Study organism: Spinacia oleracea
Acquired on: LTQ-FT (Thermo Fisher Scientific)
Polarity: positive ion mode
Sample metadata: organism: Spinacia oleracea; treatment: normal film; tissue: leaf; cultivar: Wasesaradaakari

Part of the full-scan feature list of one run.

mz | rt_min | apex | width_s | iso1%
425.261 | 6.57 | 1.6e4 | 12 | -
368.562 | 6.57 | 1.3e4 | 18 | -
460.696 | 6.57 | 8.7e3 | 24 | -
345.539 | 6.60 | 3.1e4 | 9 | -
325.215 | 6.60 | 2.9e4 | 14 | -
871.270 | 6.60 | 2.3e4 | 10 | -
269.805 | 6.60 | 2.0e4 | 7 | -
691.035 | 6.60 | 1.9e4 | 12 | -
552.832 | 6.60 | 1.6e4 | 12 | -
425.267 | 6.60 | 1.6e4 | 14 | -
368.566 | 6.63 | 2.1e4 | 16 | -
325.209 | 6.63 | 2.0e4 | 14 | -
352.259 | 6.63 | 1.7e4 | 16 | -
345.525 | 6.63 | 1.3e4 | 14 | -
759.277 | 6.66 | 3.3e4 | 12 | -
273.121 | 6.66 | 3.2e4 | 9 | -
345.532 | 6.66 | 2.3e4 | 12 | -
325.113 | 6.69 | 2.4e4 | 7 | -
726.360 | 6.69 | 1.6e4 | 11 | -
353.084 | 6.75 | 3.3e4 | 7 | -
495.115 | 6.75 | 2.4e4 | 9 | -
493.117 | 6.75 | 2.3e4 | 20 | -
315.128 | 6.75 | 2.0e4 | 9 | -
394.891 | 6.78 | 1.7e4 | 15 | -
724.344 | 6.84 | 2.2e4 | 6 | -
425.283 | 6.84 | 2.1e4 | 12 | -
691.105 | 6.84 | 1.8e4 | 8 | -
368.580 | 6.84 | 1.8e4 | 6 | -
157.097 | 6.84 | 1.7e4 | 8 | -
811.919 | 6.84 | 1.4e4 | 15 | -
359.743 | 6.84 | 1.4e4 | 14 | -
272.134 | 6.84 | 1.2e4 | 8 | -
1108.782 | 6.84 | 1.2e4 | 21 | -
325.220 | 6.84 | 1.1e4 | 12 | -
379.039 | 6.84 | 8.7e3 | 21 | -
691.045 | 6.86 | 2.8e4 | 19 | -
116.071 | 6.86 | 1.9e4 | 6 | -
614.254 | 6.86 | 1.6e4 | 14 | -
597.224 | 6.86 | 1.5e4 | 6 | -
269.809 | 6.86 | 1.3e4 | 10 | -
157.097 | 6.86 | 1.3e4 | 8 | -
127.333 | 6.86 | 1.1e4 | 8 | -
327.692 | 6.86 | 1.0e4 | 7 | -
394.894 | 6.89 | 3.2e4 | 9 | -
425.270 | 6.89 | 3.1e4 | 15 | -
229.093 | 6.89 | 2.0e4 | 5 | -
1216.761 | 6.89 | 1.4e4 | 8 | -
343.123 | 6.89 | 1.4e4 | 8 | -
1407.432 | 6.92 | 2.4e4 | 5 | -
620.240 | 6.92 | 1.9e4 | 5 | -
1198.418 | 6.95 | 1.5e4 | 13 | 75
789.751 | 6.95 | 1.4e4 | 11 | -
460.700 | 6.95 | 1.3e4 | 20 | -
502.579 | 6.95 | 1.1e4 | 19 | -
268.085 | 6.95 | 8.9e3 | 9 | -
289.092 | 6.98 | 2.1e4 | 7 | -
361.134 | 6.98 | 1.6e4 | 13 | -
342.140 | 6.98 | 1.1e4 | 7 | -
811.273 | 7.01 | 2.1e4 | 7 | -
162.556 | 7.01 | 1.9e4 | 11 | -
363.069 | 7.01 | 1.2e4 | 13 | -
204.087 | 7.01 | 1.2e4 | 11 | -
384.150 | 7.01 | 9.9e3 | 11 | -
1028.361 | 7.04 | 2.4e4 | 17 | 38
1198.918 | 7.04 | 1.5e4 | 13 | 73
268.085 | 7.04 | 1.0e4 | 7 | -
525.122 | 7.04 | 1.0e4 | 9 | -
523.188 | 7.07 | 2.9e4 | 19 | -
705.186 | 7.07 | 2.8e4 | 11 | -
263.016 | 7.07 | 1.3e4 | 6 | -
867.239 | 7.07 | 1.2e4 | 13 | -
1065.313 | 7.10 | 3.2e4 | 9 | 64
1044.385 | 7.10 | 2.6e4 | 9 | 54
1407.431 | 7.10 | 1.9e4 | 9 | -
552.863 | 7.10 | 1.7e4 | 11 | -
1105.684 | 7.10 | 1.3e4 | 18 | -
1386.501 | 7.10 | 9.6e3 | 15 | 47
204.087 | 7.10 | 8.6e3 | 8 | -
921.413 | 7.13 | 1.3e4 | 20 | -
425.283 | 7.13 | 9.7e3 | 22 | -
1108.385 | 7.13 | 9.5e3 | 11 | -
1351.467 | 7.16 | 3.0e4 | 8 | 49
1227.369 | 7.16 | 2.1e4 | 11 | 53
1206.437 | 7.16 | 1.8e4 | 8 | 30
829.284 | 7.16 | 1.4e4 | 19 | 51
249.206 | 7.16 | 1.3e4 | 17 | -
552.836 | 7.16 | 1.3e4 | 11 | -
614.248 | 7.16 | 1.2e4 | 9 | -
1189.914 | 7.16 | 9.9e3 | 11 | -
342.620 | 7.16 | 9.6e3 | 10 | -
263.017 | 7.20 | 2.9e4 | 11 | -
1026.373 | 7.20 | 1.9e4 | 11 | -
493.118 | 7.20 | 9.9e3 | 9 | -
495.115 | 7.20 | 9.4e3 | 9 | -
620.241 | 7.20 | 9.2e3 | 9 | -
242.087 | 7.20 | 8.8e3 | 11 | -
225.061 | 7.20 | 8.7e3 | 11 | -
828.230 | 7.23 | 1.8e4 | 6 | -
1139.656 | 7.23 | 1.5e4 | 13 | 60
580.155 | 7.26 | 2.9e4 | 5 | -
876.262 | 7.29 | 2.7e4 | 5 | -
324.059 | 7.29 | 1.9e4 | 7 | -
666.177 | 7.29 | 1.8e4 | 9 | -
552.886 | 7.29 | 1.5e4 | 10 | -
502.625 | 7.29 | 1.3e4 | 11 | -
218.066 | 7.31 | 2.7e4 | 9 | -
353.072 | 7.31 | 2.6e4 | 7 | -
339.093 | 7.31 | 2.3e4 | 7 | -
428.037 | 7.31 | 1.7e4 | 7 | -
177.039 | 7.31 | 1.4e4 | 7 | -
299.134 | 7.31 | 1.3e4 | 9 | -
614.301 | 7.37 | 3.2e4 | 12 | -
789.807 | 7.37 | 2.7e4 | 9 | -
552.872 | 7.37 | 2.6e4 | 12 | -
394.911 | 7.37 | 2.2e4 | 9 | -
622.256 | 7.37 | 2.1e4 | 7 | -
502.613 | 7.37 | 2.1e4 | 12 | -
425.288 | 7.37 | 1.9e4 | 9 | -
368.584 | 7.37 | 1.4e4 | 12 | -
377.042 | 7.37 | 1.3e4 | 25 | -
345.548 | 7.37 | 1.0e4 | 9 | -
342.140 | 7.40 | 1.9e4 | 13 | -
249.206 | 7.40 | 8.8e3 | 16 | -
789.787 | 7.43 | 1.9e4 | 36 | -
425.278 | 7.43 | 1.4e4 | 18 | -
368.575 | 7.43 | 9.4e3 | 29 | -
723.196 | 7.46 | 2.4e4 | 32 | -
366.285 | 7.46 | 1.5e4 | 14 | -
502.599 | 7.46 | 1.4e4 | 21 | -
1218.776 | 7.46 | 1.4e4 | 13 | -
802.320 | 7.46 | 1.0e4 | 11 | -
159.112 | 7.46 | 9.1e3 | 11 | -
614.262 | 7.49 | 1.3e4 | 7 | -
552.835 | 7.49 | 1.1e4 | 7 | -
789.772 | 7.52 | 1.3e4 | 27 | -
1105.661 | 7.52 | 1.0e4 | 25 | -
921.395 | 7.52 | 1.0e4 | 16 | -
425.270 | 7.52 | 8.5e3 | 16 | -
702.267 | 7.55 | 1.5e4 | 29 | -
394.895 | 7.55 | 1.0e4 | 16 | -
981.978 | 7.55 | 8.6e3 | 21 | -
691.056 | 7.58 | 1.6e4 | 11 | -
614.274 | 7.58 | 1.5e4 | 12 | -
552.847 | 7.64 | 1.2e4 | 27 | -
236.184 | 7.64 | 8.8e3 | 14 | -
1140.659 | 7.67 | 1.2e4 | 92 | -
263.017 | 7.67 | 8.8e3 | 12 | -
249.206 | 7.70 | 9.9e3 | 22 | -
981.475 | 7.70 | 8.8e3 | 21 | -
350.117 | 7.76 | 1.5e4 | 34 | -
691.029 | 7.76 | 1.4e4 | 9 | -
614.251 | 7.76 | 1.4e4 | 11 | -
789.744 | 7.76 | 1.2e4 | 11 | -
552.828 | 7.76 | 1.1e4 | 13 | -
394.880 | 7.76 | 8.8e3 | 18 | -
263.017 | 7.79 | 1.1e4 | 24 | -
1139.655 | 7.85 | 1.9e4 | 174 | -
691.047 | 7.85 | 1.5e4 | 13 | -
614.271 | 7.85 | 1.4e4 | 7 | -
614.264 | 7.88 | 1.4e4 | 20 | -
552.841 | 7.88 | 1.2e4 | 32 | -
789.761 | 7.88 | 1.1e4 | 22 | -
425.264 | 7.88 | 9.5e3 | 20 | -
394.888 | 7.88 | 9.2e3 | 36 | -
502.581 | 7.88 | 8.9e3 | 16 | -
460.700 | 7.88 | 8.7e3 | 18 | -
249.206 | 7.91 | 9.7e3 | 15 | -
614.240 | 7.94 | 1.2e4 | 15 | -
614.294 | 8.00 | 1.0e4 | 13 | -
691.078 | 8.00 | 1.0e4 | 11 | -
691.081 | 8.22 | 1.2e4 | 12 | -
614.295 | 8.22 | 1.2e4 | 10 | -
552.866 | 8.22 | 9.5e3 | 12 | -
350.117 | 8.26 | 1.4e4 | 23 | -
691.062 | 8.26 | 1.3e4 | 21 | -
552.851 | 8.26 | 1.1e4 | 19 | -
350.117 | 8.39 | 1.4e4 | 11 | -
552.838 | 8.39 | 1.3e4 | 20 | -
789.762 | 8.39 | 1.3e4 | 15 | -
394.888 | 8.39 | 9.4e3 | 21 | -
650.208 | 8.41 | 2.4e4 | 7 | 23
154.046 | 8.41 | 2.2e4 | 9 | -
691.040 | 8.41 | 1.7e4 | 11 | -
502.579 | 8.41 | 1.0e4 | 9 | -
1382.046 | 8.41 | 1.0e4 | 15 | -
921.383 | 8.41 | 1.0e4 | 17 | -
425.261 | 8.41 | 9.9e3 | 13 | -
1105.651 | 8.41 | 9.8e3 | 15 | -
394.892 | 8.41 | 9.6e3 | 15 | -
614.255 | 8.44 | 1.4e4 | 7 | -
614.267 | 8.48 | 1.3e4 | 22 | -
406.146 | 8.54 | 2.3e4 | 7 | -
249.206 | 8.54 | 1.0e4 | 47 | -
236.184 | 8.54 | 9.8e3 | 48 | -
540.947 | 8.57 | 2.2e4 | 70 | -
556.138 | 8.63 | 1.5e4 | 15 | 20
552.851 | 8.63 | 1.2e4 | 33 | -
350.117 | 8.78 | 1.5e4 | 28 | -
614.294 | 8.78 | 1.2e4 | 8 | -
332.134 | 8.82 | 1.5e4 | 9 | -
691.079 | 8.82 | 1.3e4 | 9 | -
789.801 | 8.82 | 1.0e4 | 11 | -
552.864 | 8.82 | 1.0e4 | 24 | -
394.905 | 8.82 | 8.7e3 | 13 | -
249.206 | 8.94 | 1.0e4 | 16 | -
691.092 | 8.97 | 1.1e4 | 12 | -
614.305 | 8.97 | 1.0e4 | 9 | -
614.265 | 9.06 | 1.3e4 | 15 | -
350.117 | 9.11 | 1.7e4 | 10 | -
789.779 | 9.11 | 1.4e4 | 52 | -
394.898 | 9.11 | 1.0e4 | 21 | -
502.592 | 9.11 | 9.5e3 | 26 | -
308.001 | 9.14 | 8.8e3 | 17 | -
691.045 | 9.17 | 1.4e4 | 20 | -
552.843 | 9.17 | 1.1e4 | 15 | -
789.762 | 9.17 | 1.1e4 | 19 | -
153.542 | 9.22 | 1.5e4 | 25 | -
350.117 | 9.22 | 1.5e4 | 7 | -
308.085 | 9.22 | 9.9e3 | 23 | -
691.059 | 9.25 | 1.9e4 | 22 | -
614.276 | 9.25 | 1.8e4 | 10 | -
552.852 | 9.25 | 1.5e4 | 12 | -
785.314 | 9.25 | 1.5e4 | 32 | -
394.894 | 9.25 | 1.4e4 | 33 | -
502.592 | 9.25 | 1.2e4 | 8 | -
1382.071 | 9.25 | 1.2e4 | 19 | -
921.403 | 9.25 | 1.2e4 | 52 | -
309.998 | 9.25 | 8.8e3 | 17 | -
460.711 | 9.28 | 1.2e4 | 10 | -
659.148 | 9.28 | 1.1e4 | 12 | 49
425.272 | 9.28 | 1.1e4 | 45 | -
483.116 | 9.30 | 2.3e4 | 20 | 35
614.286 | 9.30 | 1.5e4 | 20 | -
1105.693 | 9.30 | 1.0e4 | 13 | -
394.903 | 9.30 | 9.6e3 | 22 | -
571.132 | 9.33 | 1.7e4 | 18 | 51
691.070 | 9.33 | 1.7e4 | 22 | -
789.791 | 9.33 | 1.2e4 | 22 | -
614.297 | 9.36 | 1.8e4 | 8 | -
691.082 | 9.36 | 1.7e4 | 13 | -
552.865 | 9.36 | 1.6e4 | 13 | -
394.909 | 9.36 | 1.1e4 | 17 | -
502.606 | 9.36 | 1.1e4 | 12 | -
460.721 | 9.36 | 1.0e4 | 8 | -
425.281 | 9.36 | 1.0e4 | 15 | -
552.859 | 9.39 | 1.4e4 | 19 | -
921.418 | 9.39 | 9.8e3 | 24 | -
502.600 | 9.39 | 9.0e3 | 22 | -
309.998 | 9.42 | 9.8e3 | 20 | -
308.001 | 9.42 | 9.3e3 | 12 | -
921.432 | 9.44 | 9.5e3 | 16 | -
552.844 | 9.47 | 1.4e4 | 20 | -
394.892 | 9.50 | 9.9e3 | 10 | -
921.392 | 9.50 | 8.9e3 | 24 | -
153.542 | 9.53 | 9.4e3 | 12 | -
552.833 | 9.69 | 1.0e4 | 11 | -
811.919 | 9.75 | 2.2e4 | 176 | 15
789.756 | 9.75 | 9.5e3 | 17 | -
552.859 | 9.81 | 9.1e3 | 33 | -
350.117 | 9.85 | 1.6e4 | 40 | -
350.117 | 9.98 | 1.5e4 | 27 | -
1118.725 | 10.02 | 1.3e4 | 102 | 77
810.387 | 10.05 | 9.1e3 | 176 | 84
691.047 | 10.08 | 1.1e4 | 20 | -
614.269 | 10.08 | 1.0e4 | 21 | -
789.769 | 10.08 | 8.8e3 | 23 | -
551.353 | 10.15 | 8.7e3 | 91 | -
614.290 | 10.36 | 1.4e4 | 13 | -
552.862 | 10.36 | 1.0e4 | 11 | -
691.066 | 10.39 | 2.4e4 | 9 | -
614.280 | 10.39 | 2.3e4 | 13 | -
789.790 | 10.39 | 1.8e4 | 17 | -
552.854 | 10.39 | 1.8e4 | 11 | -
1105.691 | 10.39 | 1.4e4 | 11 | -
394.900 | 10.39 | 1.4e4 | 7 | -
1382.096 | 10.39 | 1.4e4 | 8 | -
460.716 | 10.39 | 1.2e4 | 7 | -
502.598 | 10.39 | 1.2e4 | 7 | -
425.276 | 10.39 | 1.2e4 | 7 | -
691.076 | 10.42 | 1.4e4 | 30 | -
789.802 | 10.42 | 1.2e4 | 18 | -
921.426 | 10.42 | 9.1e3 | 12 | -
691.048 | 10.48 | 1.4e4 | 7 | -
614.268 | 10.48 | 1.3e4 | 9 | -
552.839 | 10.48 | 1.1e4 | 15 | -
210.060 | 10.51 | 2.6e4 | 20 | 14
786.143 | 10.51 | 1.6e4 | 16 | -
193.034 | 10.51 | 1.3e4 | 5 | -
234.060 | 10.51 | 1.2e4 | 7 | 24
552.870 | 10.51 | 1.1e4 | 15 | -
193.035 | 10.57 | 2.6e4 | 11 | -
1153.173 | 10.57 | 1.0e4 | 9 | -
691.034 | 10.57 | 9.3e3 | 15 | -
614.254 | 10.57 | 9.1e3 | 11 | -
769.116 | 10.60 | 3.2e4 | 13 | 25
193.034 | 10.60 | 1.8e4 | 15 | -
577.089 | 10.60 | 1.5e4 | 11 | -
789.779 | 10.63 | 1.1e4 | 17 | -
631.009 | 10.69 | 9.1e3 | 20 | 24
198.076 | 10.72 | 9.0e3 | 13 | -
198.076 | 10.75 | 1.2e4 | 15 | -
552.837 | 10.75 | 9.2e3 | 23 | -
332.562 | 10.82 | 1.2e4 | 11 | 32
906.932 | 10.85 | 1.6e4 | 51 | 58
664.118 | 10.88 | 2.0e4 | 23 | 29
332.562 | 10.92 | 1.4e4 | 12 | 27
350.117 | 10.92 | 1.3e4 | 30 | 22
614.250 | 10.92 | 1.2e4 | 14 | -
230.990 | 10.98 | 1.6e4 | 8 | -
614.287 | 11.04 | 1.2e4 | 11 | -
210.061 | 11.11 | 2.6e4 | 13 | 9
438.981 | 11.11 | 1.1e4 | 26 | -
230.990 | 11.14 | 3.0e4 | 22 | 12
409.020 | 11.14 | 1.0e4 | 17 | -
234.061 | 11.17 | 1.5e4 | 17 | -
614.281 | 11.17 | 1.3e4 | 9 | -
789.784 | 11.17 | 1.0e4 | 17 | -
552.857 | 11.17 | 1.0e4 | 23 | -
502.599 | 11.17 | 8.6e3 | 17 | -
402.088 | 11.20 | 2.9e4 | 20 | 15
769.116 | 11.20 | 2.2e4 | 13 | 32
193.034 | 11.20 | 1.8e4 | 15 | -
542.145 | 11.20 | 1.7e4 | 30 | 28
786.143 | 11.20 | 1.5e4 | 17 | 23
193.034 | 11.20 | 1.4e4 | 17 | -
691.061 | 11.20 | 1.3e4 | 15 | -
577.089 | 11.20 | 1.2e4 | 13 | -
631.009 | 11.23 | 8.6e3 | 19 | -
801.309 | 11.26 | 1.2e4 | 28 | -
437.973 | 11.26 | 9.7e3 | 26 | -
409.020 | 11.26 | 9.3e3 | 7 | -
691.042 | 11.29 | 1.5e4 | 15 | -
614.262 | 11.29 | 1.3e4 | 19 | -
552.843 | 11.29 | 1.2e4 | 17 | -
789.764 | 11.29 | 1.1e4 | 27 | -
502.581 | 11.29 | 9.6e3 | 25 | -
350.117 | 11.32 | 1.2e4 | 13 | -
552.836 | 11.32 | 1.1e4 | 15 | -
460.700 | 11.32 | 8.8e3 | 19 | -
406.146 | 11.35 | 9.4e3 | 8 | -
906.431 | 11.39 | 1.5e4 | 55 | -
425.257 | 11.42 | 8.8e3 | 12 | -
691.022 | 11.45 | 1.3e4 | 12 | -
614.244 | 11.45 | 1.2e4 | 8 | -
198.076 | 11.45 | 1.1e4 | 13 | -
552.822 | 11.45 | 9.8e3 | 12 | -
789.734 | 11.45 | 8.7e3 | 13 | -
390.103 | 11.49 | 1.2e4 | 12 | -
691.050 | 11.49 | 1.1e4 | 15 | -
236.184 | 11.55 | 9.9e3 | 13 | -
540.947 | 11.64 | 1.8e4 | 47 | -
691.077 | 11.71 | 1.2e4 | 10 | -
552.863 | 11.71 | 8.8e3 | 16 | -
249.206 | 11.75 | 8.6e3 | 26 | 22
278.573 | 11.85 | 2.1e4 | 17 | 19
534.146 | 11.91 | 1.3e4 | 26 | 19
614.262 | 11.91 | 1.1e4 | 9 | -
691.042 | 11.91 | 1.1e4 | 9 | -
394.893 | 12.00 | 9.9e3 | 38 | -
502.602 | 12.03 | 9.3e3 | 20 | -
612.075 | 12.03 | 8.6e3 | 6 | -
614.279 | 12.05 | 1.9e4 | 20 | -
552.850 | 12.05 | 1.6e4 | 22 | -
394.898 | 12.05 | 1.4e4 | 13 | -
691.067 | 12.08 | 2.2e4 | 11 | -
614.286 | 12.08 | 2.2e4 | 13 | -
308.085 | 12.08 | 2.1e4 | 6 | -
552.856 | 12.08 | 2.0e4 | 8 | -
789.787 | 12.08 | 1.9e4 | 11 | -
425.274 | 12.08 | 1.4e4 | 11 | -
502.594 | 12.08 | 1.4e4 | 11 | -
460.712 | 12.08 | 1.4e4 | 17 | -
921.413 | 12.08 | 1.4e4 | 15 | -
153.543 | 12.08 | 1.3e4 | 6 | -
368.572 | 12.08 | 1.2e4 | 11 | -
307.079 | 12.11 | 2.6e4 | 8 | -
613.145 | 12.11 | 2.3e4 | 8 | 25
691.085 | 12.11 | 2.0e4 | 8 | -
425.283 | 12.11 | 1.0e4 | 11 | -
394.907 | 12.11 | 9.7e3 | 8 | -
460.724 | 12.11 | 8.7e3 | 13 | -
502.610 | 12.11 | 8.7e3 | 10 | -
614.269 | 12.13 | 1.5e4 | 37 | -
350.117 | 12.16 | 1.8e4 | 50 | -
236.184 | 12.19 | 9.3e3 | 30 | -
612.075 | 12.22 | 9.2e3 | 7 | -
535.189 | 12.25 | 1.3e4 | 15 | -
691.046 | 12.28 | 1.5e4 | 22 | -
614.261 | 12.28 | 1.5e4 | 13 | -
551.353 | 12.28 | 9.8e3 | 73 | 93
425.264 | 12.28 | 9.2e3 | 15 | -
394.887 | 12.28 | 9.2e3 | 19 | -
502.586 | 12.28 | 8.5e3 | 34 | -
385.129 | 12.34 | 3.1e4 | 8 | -
286.104 | 12.34 | 1.7e4 | 11 | -
425.259 | 12.34 | 9.8e3 | 6 | -
921.365 | 12.34 | 9.0e3 | 8 | -
491.235 | 12.37 | 9.3e3 | 10 | -
636.086 | 12.41 | 1.1e4 | 8 | -
425.290 | 12.44 | 1.2e4 | 11 | -
